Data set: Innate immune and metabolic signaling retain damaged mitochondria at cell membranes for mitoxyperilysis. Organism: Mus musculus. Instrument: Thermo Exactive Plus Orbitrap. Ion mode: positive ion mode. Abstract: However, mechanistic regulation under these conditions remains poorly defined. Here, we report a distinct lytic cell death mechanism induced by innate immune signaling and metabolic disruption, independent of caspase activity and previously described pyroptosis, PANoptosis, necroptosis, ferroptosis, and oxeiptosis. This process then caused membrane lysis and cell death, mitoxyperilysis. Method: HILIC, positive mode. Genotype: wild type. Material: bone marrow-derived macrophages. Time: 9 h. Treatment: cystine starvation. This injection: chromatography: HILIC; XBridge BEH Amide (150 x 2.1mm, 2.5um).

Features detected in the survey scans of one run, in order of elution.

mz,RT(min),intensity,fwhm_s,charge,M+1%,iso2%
227.1749,9.29,2.5e5,84,-,-,-
446.0526,9.29,2.4e5,22,-,-,-
444.0556,9.29,2.2e5,19,-,-,-
357.0867,9.33,2.6e6,12,1,17,-
393.1578,9.33,2.5e6,12,1,19,-
408.1939,9.33,2.3e6,12,1,23,-
452.2202,9.33,9.7e5,10,-,-,-
307.1100,9.33,5.8e5,14,-,-,-
314.3407,9.33,4.2e5,29,1,34,-
526.3604,9.33,3.9e5,17,2,51,-
352.1313,9.33,2.4e5,12,-,-,-
189.0689,9.33,2.4e5,10,-,-,-
295.1101,9.37,7.4e5,9,-,-,-
627.5325,9.37,6.7e5,67,1,50,-
218.1204,9.37,4.0e5,26,-,-,-
384.7707,9.37,3.5e5,29,-,-,-
290.1411,9.41,1.8e6,24,1,14,-
213.1957,9.41,6.2e5,60,1,17,-
603.5333,9.41,6.0e5,31,1,47,-
254.2219,9.41,5.7e5,60,1,16,-
115.0501,9.41,4.5e5,12,-,-,-
117.1385,9.45,1.1e6,143,-,-,-
132.0766,9.45,3.5e5,53,-,-,-
113.0708,9.45,2.7e5,34,-,-,-
185.1645,9.49,2.5e6,10,1,7,-
736.5398,9.49,1.2e6,10,-,-,-
663.4514,9.49,1.2e6,10,1,46,-
165.1385,9.49,1.1e6,12,-,-,-
135.0803,9.49,8.7e5,10,-,-,-
183.1490,9.49,7.9e5,10,-,-,-
297.1322,9.49,6.7e5,10,-,-,-
258.1692,9.49,5.8e5,10,-,-,-
133.0646,9.49,4.7e5,10,-,-,-
146.0922,9.49,3.6e5,65,-,-,-
344.2267,9.49,3.0e5,10,-,-,-
575.5017,9.49,2.8e5,26,-,-,-
124.0868,9.53,1.5e6,14,-,-,-
126.0661,9.53,1.2e6,31,-,-,-
577.5175,9.53,5.1e5,24,1,38,-
602.3440,9.53,3.5e5,10,-,-,-
385.2725,9.57,9.3e5,14,1,24,-
81.0446,9.57,4.9e5,10,-,-,-
557.2852,9.57,3.8e5,10,-,-,-
579.2677,9.57,3.8e5,12,-,-,-
387.2882,9.57,2.9e5,10,-,-,-
210.0579,9.57,2.7e5,17,-,-,-
142.0861,9.57,2.3e5,43,-,-,-
204.1050,9.61,9.8e5,31,1,12,-
276.1256,9.61,4.4e5,29,-,-,-
521.3344,9.61,2.4e5,43,-,-,-
258.2784,9.65,1.5e6,36,-,-,-
533.2843,9.65,1.4e6,12,1,25,-
556.3592,9.65,1.0e6,10,1,25,-
493.2916,9.65,5.0e5,12,-,-,-
555.2656,9.65,3.6e5,12,-,-,-
341.3038,9.65,2.3e5,12,-,-,-
315.1428,9.65,2.2e5,19,-,-,-
132.1018,9.69,1.9e6,12,-,-,-
350.2096,9.69,1.2e6,12,-,-,-
174.0581,9.69,1.1e6,12,-,-,-
511.3022,9.69,8.9e5,12,1,26,-
327.1338,9.69,6.6e5,10,-,-,-
378.2411,9.69,5.8e5,10,-,-,-
363.2049,9.69,5.7e5,10,-,-,-
439.2540,9.69,2.2e5,12,-,-,-
187.1438,9.73,2.5e6,77,-,-,-
339.1362,9.73,2.2e6,12,1,19,-
166.0860,9.73,1.9e6,14,1,9,-
384.1939,9.73,9.9e5,12,1,19,-
362.1732,9.73,8.0e5,17,-,-,-
120.0806,9.73,8.0e5,17,-,-,-
407.2310,9.73,6.5e5,12,-,-,-
397.1892,9.73,6.1e5,12,-,-,-
420.2264,9.73,5.3e5,14,-,-,-
361.1180,9.73,4.8e5,12,-,-,-
189.1231,9.73,4.7e5,14,-,-,-
247.1104,9.73,4.4e5,10,-,-,-
394.1960,9.73,4.0e5,14,-,-,-
337.2726,9.73,3.6e5,12,-,-,-
412.2253,9.73,3.1e5,12,-,-,-
174.0549,9.73,2.9e5,19,-,-,-
384.1552,9.73,2.2e5,12,-,-,-
146.9802,9.77,1.4e6,60,-,-,-
243.1822,9.77,6.4e5,55,-,-,-
396.1576,9.77,5.3e5,14,-,-,-
441.2155,9.77,4.3e5,14,-,-,-
223.1073,9.77,3.5e5,14,-,-,-
298.3094,9.77,3.1e5,19,-,-,-
774.5396,9.77,2.7e5,10,-,-,-
750.5397,9.81,6.1e5,12,1,46,-
752.5560,9.81,3.8e5,10,1,40,-
121.9660,9.81,3.4e5,55,-,-,-
313.2727,9.81,3.0e5,12,-,-,-
454.2108,9.81,2.9e5,12,-,-,-
810.5982,9.81,2.5e5,12,-,-,-
353.1518,9.81,2.3e5,22,-,-,-
105.9537,9.81,2.2e5,39,-,-,-
724.5247,9.85,9.7e5,12,1,48,-
311.2571,9.85,6.7e5,10,-,-,-
355.1311,9.85,6.2e5,14,-,-,-
